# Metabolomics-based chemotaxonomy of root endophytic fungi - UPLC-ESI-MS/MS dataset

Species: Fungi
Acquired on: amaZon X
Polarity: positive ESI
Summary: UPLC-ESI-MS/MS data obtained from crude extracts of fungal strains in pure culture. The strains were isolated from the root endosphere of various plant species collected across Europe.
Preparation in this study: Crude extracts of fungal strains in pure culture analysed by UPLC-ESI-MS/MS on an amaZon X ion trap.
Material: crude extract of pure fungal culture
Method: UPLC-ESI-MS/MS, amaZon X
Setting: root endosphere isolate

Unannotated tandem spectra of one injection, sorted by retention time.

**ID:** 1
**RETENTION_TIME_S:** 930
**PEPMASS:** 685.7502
* (196.1460, 4%)
* (259.8968, 6%)
* (370.9280, 12%)
* (409.1485, 7%)
* (412.0844, 15%)
* (428.3078, 9%)
* (431.1156, 7%)
* (443.3340, 7%)
* (445.1779, 4%)
* (447.3351, 17%)
* (471.3049, 9%)
* (477.1778, 5%)
* (515.2979, 6%)
* (533.4590, 5%)
* (572.2838, 12%)
* (598.2407, 9%)
* (612.2717, 7%)
* (615.4411, 9%)
* (621.5226, 7%)
* (627.2408, 15%)
* (640.0259, 28%)
* (640.2874, 100%)
* (641.3956, 38%)
* (647.3038, 12%)
* (650.6178, 7%)
* (651.2720, 10%)
* (662.1152, 6%)
* (662.7914, 17%)
* (663.5551, 14%)
* (665.4164, 20%)
* (669.0577, 4%)
* (673.8038, 14%)
* (678.4327, 13%)
* (681.3549, 67%)
* (682.6472, 5%)
* (683.2828, 21%)

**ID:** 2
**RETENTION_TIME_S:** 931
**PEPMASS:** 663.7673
* (495.2933, 14%)
* (496.2816, 5%)
* (551.2646, 55%)
* (552.2849, 25%)
* (553.2128, 4%)
* (607.3224, 100%)
* (608.2710, 34%)
* (609.2956, 6%)

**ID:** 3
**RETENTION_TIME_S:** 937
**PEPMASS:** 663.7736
* (495.2328, 11%)
* (496.2576, 4%)
* (549.2921, 7%)
* (550.2536, 4%)
* (551.2560, 57%)
* (552.2509, 27%)
* (553.3095, 3%)
* (607.3183, 100%)
* (608.2780, 33%)
* (609.2805, 5%)

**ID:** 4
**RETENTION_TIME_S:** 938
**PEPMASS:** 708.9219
* (607.3376, 24%)
* (608.2927, 10%)
* (663.4387, 100%)
* (664.3551, 45%)
* (665.3641, 6%)

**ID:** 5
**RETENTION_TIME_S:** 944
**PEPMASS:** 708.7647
* (607.3520, 21%)
* (608.2992, 9%)
* (663.4160, 100%)
* (664.3510, 40%)
* (665.3688, 4%)

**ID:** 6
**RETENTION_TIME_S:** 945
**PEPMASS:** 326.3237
* (105.0842, 37%)
* (109.1063, 27%)
* (126.1452, 28%)
* (127.1534, 48%)
* (133.0804, 51%)
* (151.0813, 35%)
* (158.9319, 34%)
* (184.1154, 38%)
* (190.8966, 48%)
* (227.0723, 31%)
* (232.8786, 28%)
* (238.9283, 39%)
* (239.2228, 48%)
* (241.2664, 100%)
* (260.2093, 32%)
* (262.7596, 70%)
* (263.0820, 29%)
* (265.2519, 41%)
* (266.2094, 34%)
* (283.3093, 36%)
* (296.1866, 40%)
* (307.1021, 41%)
* (308.2783, 67%)
* (309.1986, 37%)
* (312.1473, 47%)
* (313.0530, 41%)
* (316.1470, 59%)

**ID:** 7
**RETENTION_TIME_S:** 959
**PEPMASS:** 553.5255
* (229.0595, 46%)
* (230.0292, 3%)
* (300.2673, 3%)
* (311.2492, 3%)
* (313.1193, 18%)
* (327.1287, 6%)
* (347.2891, 3%)
* (397.2294, 100%)
* (398.2324, 29%)
* (399.2517, 11%)
* (422.3796, 3%)
* (509.3918, 3%)
* (511.2343, 5%)
* (534.2911, 3%)
* (535.3225, 3%)
* (551.4043, 19%)

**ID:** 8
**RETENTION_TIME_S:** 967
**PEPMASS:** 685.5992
* (196.1240, 10%)
* (214.1984, 3%)
* (355.1104, 3%)
* (400.2079, 4%)
* (427.3377, 3%)
* (517.3182, 3%)
* (580.4497, 3%)
* (598.3131, 4%)
* (608.9594, 5%)
* (612.8057, 3%)
* (639.1556, 4%)
* (639.8680, 5%)
* (640.2885, 100%)
* (641.2968, 29%)
* (648.4070, 3%)
* (651.3893, 3%)
* (666.1411, 4%)
* (668.3391, 7%)
* (669.4827, 4%)
* (679.3064, 7%)
* (681.1157, 4%)
* (681.5923, 4%)
* (682.0527, 13%)
* (682.3582, 11%)
* (682.7068, 15%)
* (683.4908, 32%)

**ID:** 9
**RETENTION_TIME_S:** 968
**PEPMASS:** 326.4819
* (133.1396, 34%)
* (155.1646, 100%)
* (158.9247, 89%)
* (177.1117, 39%)
* (185.2091, 42%)
* (196.1155, 42%)
* (215.2093, 53%)
* (229.1051, 53%)
* (230.9591, 36%)
* (232.0219, 36%)
* (233.0015, 65%)
* (239.2410, 36%)
* (241.2558, 65%)
* (242.2714, 38%)
* (253.9281, 66%)
* (265.1159, 94%)
* (268.0844, 41%)
* (282.3360, 46%)
* (283.3221, 40%)
* (284.2284, 36%)
* (307.0900, 70%)
* (310.8970, 34%)

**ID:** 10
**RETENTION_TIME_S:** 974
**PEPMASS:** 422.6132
* (134.1432, 46%)
* (135.1157, 6%)
* (148.1476, 7%)
* (149.1094, 3%)
* (176.1013, 3%)
* (194.0995, 8%)
* (195.1345, 13%)
* (196.0792, 7%)
* (210.1719, 3%)
* (239.1378, 5%)
* (252.1710, 5%)
* (260.2740, 15%)
* (274.2448, 13%)
* (275.1791, 3%)
* (288.2596, 4%)
* (294.2896, 5%)
* (296.2010, 16%)
* (308.1944, 5%)
* (321.2001, 3%)
* (322.2650, 10%)
* (323.2313, 5%)
* (335.3000, 5%)
* (336.2666, 100%)
* (337.2643, 46%)
* (338.2307, 13%)
* (350.2764, 22%)
* (351.2444, 9%)
* (364.2419, 3%)
* (377.1758, 5%)
* (420.3073, 5%)

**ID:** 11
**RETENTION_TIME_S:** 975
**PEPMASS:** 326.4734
* (158.9325, 4%)
* (186.2242, 100%)
* (187.2025, 10%)

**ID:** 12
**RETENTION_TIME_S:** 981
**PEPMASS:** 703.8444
* (263.1512, 12%)
* (285.1365, 8%)
* (377.0630, 4%)
* (419.1447, 96%)
* (420.1680, 32%)
* (525.3186, 4%)
* (569.3433, 100%)
* (570.2924, 53%)
* (571.3236, 4%)
* (635.3063, 4%)
* (684.2723, 4%)
* (685.2717, 5%)
* (686.3389, 5%)
* (700.8034, 5%)
* (701.3367, 7%)

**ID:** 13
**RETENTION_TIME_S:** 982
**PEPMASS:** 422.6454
* (134.1364, 66%)
* (135.1217, 5%)
* (148.1020, 14%)
* (195.0507, 4%)
* (252.1676, 4%)
* (274.2530, 4%)
* (296.2507, 16%)
* (297.2435, 5%)
* (322.2425, 9%)
* (323.2945, 7%)
* (336.2755, 100%)
* (337.2627, 54%)
* (338.2162, 12%)
* (350.3010, 10%)
* (351.2177, 7%)

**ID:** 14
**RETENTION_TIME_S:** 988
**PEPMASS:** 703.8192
* (257.0121, 7%)
* (263.0880, 17%)
* (285.1150, 6%)
* (389.0966, 6%)
* (419.2035, 66%)
* (420.2246, 22%)
* (421.2622, 5%)
* (436.3535, 5%)
* (453.4437, 4%)
* (459.1162, 5%)
* (466.8031, 5%)
* (504.1038, 4%)
* (525.4595, 8%)
* (535.1155, 4%)
* (536.6470, 4%)
* (569.3905, 100%)
* (570.2916, 33%)
* (571.2672, 5%)
* (582.4289, 7%)
* (583.2233, 8%)
* (583.7335, 7%)
* (589.3997, 4%)
* (592.6803, 6%)
* (603.3577, 10%)
* (629.2407, 8%)
* (633.1431, 6%)
* (638.1466, 4%)
* (656.7761, 3%)
* (660.3659, 4%)
* (667.1470, 5%)
* (667.7410, 9%)
* (669.1160, 4%)
* (685.3345, 5%)
* (693.7095, 6%)
* (701.4526, 24%)
* (701.7756, 16%)

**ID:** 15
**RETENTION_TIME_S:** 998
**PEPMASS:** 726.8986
* (276.9243, 4%)
* (413.2875, 4%)
* (503.2535, 3%)
* (543.3174, 4%)
* (554.2111, 3%)
* (561.3036, 4%)
* (577.3214, 4%)
* (643.3819, 3%)
* (662.8887, 3%)
* (663.3052, 6%)
* (664.2307, 4%)
* (680.6683, 7%)
* (681.3870, 100%)
* (682.3286, 46%)
* (683.2991, 10%)
* (724.4333, 4%)
* (724.8854, 10%)

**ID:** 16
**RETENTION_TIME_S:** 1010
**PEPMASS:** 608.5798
* (213.1151, 24%)
* (240.1466, 22%)
* (277.1782, 37%)
* (327.1844, 32%)
* (331.1469, 20%)
* (344.1741, 26%)
* (354.9597, 38%)
* (359.0853, 31%)
* (381.3217, 24%)
* (382.2718, 45%)
* (406.2404, 22%)
* (407.3971, 19%)
* (411.2751, 21%)
* (429.4284, 22%)
* (435.1779, 29%)
* (458.0530, 33%)
* (459.0218, 20%)
* (471.2406, 32%)
* (495.4278, 20%)
* (496.9284, 21%)
* (506.2724, 19%)
* (546.2723, 26%)
* (547.0532, 19%)
* (547.4402, 33%)
* (551.3151, 52%)
* (552.3396, 26%)
* (567.4617, 20%)
* (578.4613, 42%)
* (587.3041, 48%)
* (589.1780, 29%)
* (589.4874, 37%)
* (591.1544, 72%)
* (592.4858, 100%)
* (598.7739, 25%)
* (600.9288, 23%)
* (606.4501, 59%)

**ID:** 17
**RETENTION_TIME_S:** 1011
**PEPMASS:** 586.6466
* (474.3123, 51%)
* (475.3219, 18%)
* (476.3547, 4%)
* (530.3052, 100%)
* (531.3025, 34%)
* (532.3251, 6%)

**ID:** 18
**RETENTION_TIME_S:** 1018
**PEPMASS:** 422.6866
* (134.1247, 5%)
* (148.1092, 9%)
* (195.0849, 3%)
* (296.2186, 5%)
* (322.2265, 11%)
* (336.2599, 100%)
* (337.2563, 28%)
* (338.2625, 5%)
* (350.3118, 7%)
* (351.2758, 6%)
* (364.3012, 4%)

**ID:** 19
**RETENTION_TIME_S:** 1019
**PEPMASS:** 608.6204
* (284.8744, 49%)
* (300.3030, 22%)
* (306.8989, 29%)
* (339.2592, 23%)
* (341.2102, 33%)
* (354.0842, 23%)
* (354.2911, 19%)
* (355.0366, 100%)
* (359.3359, 21%)
* (377.1166, 25%)
* (394.2629, 18%)
* (411.3345, 23%)
* (439.0529, 19%)
* (449.1777, 25%)
* (463.2275, 29%)
* (478.8654, 28%)
* (496.0844, 37%)
* (501.3030, 27%)
* (518.3968, 28%)
* (519.4236, 56%)
* (547.4623, 100%)
* (551.3856, 20%)
* (552.1508, 22%)
* (563.5106, 48%)
* (567.7722, 19%)
* (571.4488, 57%)
* (573.3698, 21%)
* (575.4520, 27%)
* (576.6482, 32%)
* (589.2609, 25%)
* (589.5172, 18%)
* (590.3937, 40%)
* (591.2686, 50%)
* (592.3639, 19%)
* (594.2628, 29%)
* (601.0572, 23%)

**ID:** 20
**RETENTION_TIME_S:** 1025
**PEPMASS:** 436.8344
* (134.1457, 55%)
* (135.1213, 8%)
* (148.1227, 24%)
* (162.1201, 4%)
* (194.9638, 3%)
* (239.1691, 5%)
* (296.2408, 7%)
* (310.2196, 5%)
* (322.2823, 9%)
* (323.2424, 3%)
* (336.2133, 47%)
* (337.2325, 44%)
* (338.2784, 9%)
* (339.3354, 5%)
* (350.2977, 100%)
* (351.2876, 50%)
* (352.2729, 9%)
* (364.2196, 8%)
* (365.2185, 11%)
* (390.3419, 3%)
* (390.9707, 6%)
* (391.2834, 7%)
* (406.3841, 7%)
* (408.4405, 8%)
* (418.3783, 26%)
* (419.4432, 10%)
* (420.3813, 4%)

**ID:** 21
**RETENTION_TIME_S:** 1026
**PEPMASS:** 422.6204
* (134.1204, 6%)
* (148.1389, 11%)
* (195.0909, 24%)
* (196.1395, 4%)
* (239.0991, 7%)
* (296.2053, 5%)
* (322.1761, 8%)
* (336.2712, 100%)
* (337.2917, 31%)
* (338.2352, 4%)
* (350.2804, 10%)
* (351.2359, 8%)
* (364.2474, 4%)
* (377.2440, 15%)
* (378.1055, 4%)

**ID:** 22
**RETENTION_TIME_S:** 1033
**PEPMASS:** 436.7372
* (134.1330, 25%)
* (148.1635, 11%)
* (195.0861, 10%)
* (239.0973, 5%)
* (310.2655, 6%)
* (322.2507, 8%)
* (336.2439, 62%)
* (337.3094, 29%)
* (338.1985, 5%)
* (350.2827, 100%)
* (351.2404, 38%)
* (364.2916, 12%)
* (365.2885, 12%)
* (378.3506, 5%)
* (379.2425, 4%)
* (391.1511, 11%)
* (406.3865, 3%)
* (418.3051, 7%)
* (418.4530, 3%)

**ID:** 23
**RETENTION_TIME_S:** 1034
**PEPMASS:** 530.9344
* (234.1234, 4%)
* (236.1880, 4%)
* (296.3069, 100%)
* (297.3333, 17%)
* (349.1833, 4%)
* (512.4869, 41%)
* (513.4031, 14%)
* (514.3917, 3%)
* (529.3317, 3%)

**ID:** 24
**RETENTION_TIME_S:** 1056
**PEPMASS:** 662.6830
* (218.0624, 6%)
* (336.1425, 70%)
* (337.1694, 20%)
* (338.3448, 4%)
* (354.1330, 8%)
* (355.1907, 3%)
* (435.2595, 4%)
* (449.2256, 27%)
* (450.2143, 10%)
* (495.1957, 12%)
* (496.2296, 5%)
* (549.2335, 100%)
* (550.2552, 41%)
* (551.2775, 63%)
* (552.2756, 14%)
* (606.8423, 4%)
* (607.3263, 91%)
* (608.2623, 20%)
* (618.1155, 5%)
* (619.5803, 8%)
* (631.4386, 3%)
* (639.1707, 5%)
* (642.4387, 6%)
* (642.9599, 4%)
* (643.5765, 9%)
* (645.4008, 5%)
* (647.2456, 4%)
* (647.6511, 3%)
* (651.5226, 4%)
* (651.8864, 4%)
* (660.5359, 6%)

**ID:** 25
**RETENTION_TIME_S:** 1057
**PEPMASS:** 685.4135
* (324.9128, 4%)
* (355.0114, 15%)
* (356.1007, 4%)
* (358.9755, 5%)
* (428.4544, 3%)
* (429.0329, 86%)
* (430.0569, 27%)
* (431.0204, 15%)
* (637.3630, 11%)
* (638.4028, 5%)
* (639.2063, 3%)
* (640.3262, 28%)
* (641.3657, 7%)
* (648.5839, 10%)
* (648.7792, 3%)
* (662.7242, 4%)
* (666.6191, 100%)
* (667.6015, 42%)
* (668.3029, 6%)
* (668.5892, 8%)
* (683.4222, 13%)

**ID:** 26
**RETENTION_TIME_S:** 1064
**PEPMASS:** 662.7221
* (218.0590, 8%)
* (336.1512, 56%)
* (337.1526, 11%)
* (354.1443, 5%)
* (449.2811, 23%)
* (450.1895, 9%)
* (495.2941, 17%)
* (496.2697, 3%)
* (549.2612, 100%)
* (550.2518, 33%)
* (551.2880, 51%)
* (552.3109, 7%)
* (607.3198, 79%)
* (607.7628, 4%)
* (608.2751, 12%)
* (618.4894, 7%)
* (619.4850, 3%)
* (640.5516, 3%)
* (641.3969, 4%)
* (642.5201, 5%)
* (643.5380, 4%)
* (644.6314, 4%)
* (645.3372, 4%)
* (647.3586, 8%)
* (648.4868, 6%)
* (658.3664, 4%)
* (660.8237, 3%)

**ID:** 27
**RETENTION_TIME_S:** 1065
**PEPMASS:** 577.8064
* (265.2595, 6%)
* (266.1753, 3%)
* (296.2885, 62%)
* (297.2675, 11%)
* (314.3289, 12%)
* (326.1926, 3%)
* (533.3154, 5%)
* (535.2759, 4%)
* (537.1902, 4%)
* (554.5326, 3%)
* (556.5565, 5%)
* (558.5530, 6%)
* (559.3257, 3%)
* (559.7418, 4%)
* (560.5372, 100%)
* (561.0595, 4%)
* (561.4844, 30%)
* (563.1763, 4%)
* (567.0947, 3%)
* (569.2208, 5%)

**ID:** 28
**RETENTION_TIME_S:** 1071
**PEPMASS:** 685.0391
* (282.2798, 4%)
* (355.0250, 4%)
* (429.0130, 21%)
* (430.0265, 5%)
* (431.0853, 4%)
* (648.5897, 11%)
* (649.4980, 4%)
* (666.6426, 100%)
* (667.6116, 57%)
* (668.6458, 13%)

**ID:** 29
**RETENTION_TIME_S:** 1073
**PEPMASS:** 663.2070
* (218.1619, 6%)
* (336.1695, 35%)
* (337.0933, 11%)
* (346.9594, 3%)
* (354.1760, 9%)
* (381.3656, 3%)
* (449.2029, 28%)
* (495.3120, 14%)
* (496.2777, 4%)
* (549.2706, 72%)
* (550.2620, 33%)
* (551.2513, 69%)
* (551.7678, 3%)
* (552.3030, 27%)
* (581.2719, 4%)
* (606.8046, 5%)
* (607.3145, 100%)
* (608.3270, 36%)
* (619.4457, 3%)
* (641.4274, 6%)
* (644.5458, 10%)
* (661.5502, 4%)

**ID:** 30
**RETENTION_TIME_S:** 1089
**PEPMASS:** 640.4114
* (186.0274, 12%)
* (196.1392, 100%)
* (197.1033, 18%)
* (214.1367, 58%)
* (326.0229, 11%)
* (427.2152, 34%)
* (445.0965, 14%)
* (504.5391, 9%)
* (527.2084, 42%)
* (528.8968, 10%)
* (540.7305, 9%)
* (541.8101, 9%)
* (542.4039, 9%)
* (542.6432, 29%)
* (558.2444, 10%)
* (579.6935, 12%)
* (580.6190, 26%)
* (593.7198, 70%)
* (594.7272, 11%)
* (599.0192, 11%)
* (599.5221, 15%)
* (602.1353, 11%)
* (608.7094, 11%)
* (610.3131, 9%)
* (612.2161, 13%)
* (613.3126, 13%)
* (616.7818, 9%)
* (617.4050, 9%)
* (617.9608, 21%)
* (619.9577, 12%)
* (620.5146, 11%)
* (621.5156, 9%)
* (622.4069, 17%)
* (622.6691, 24%)
* (625.4281, 9%)
* (633.3969, 9%)
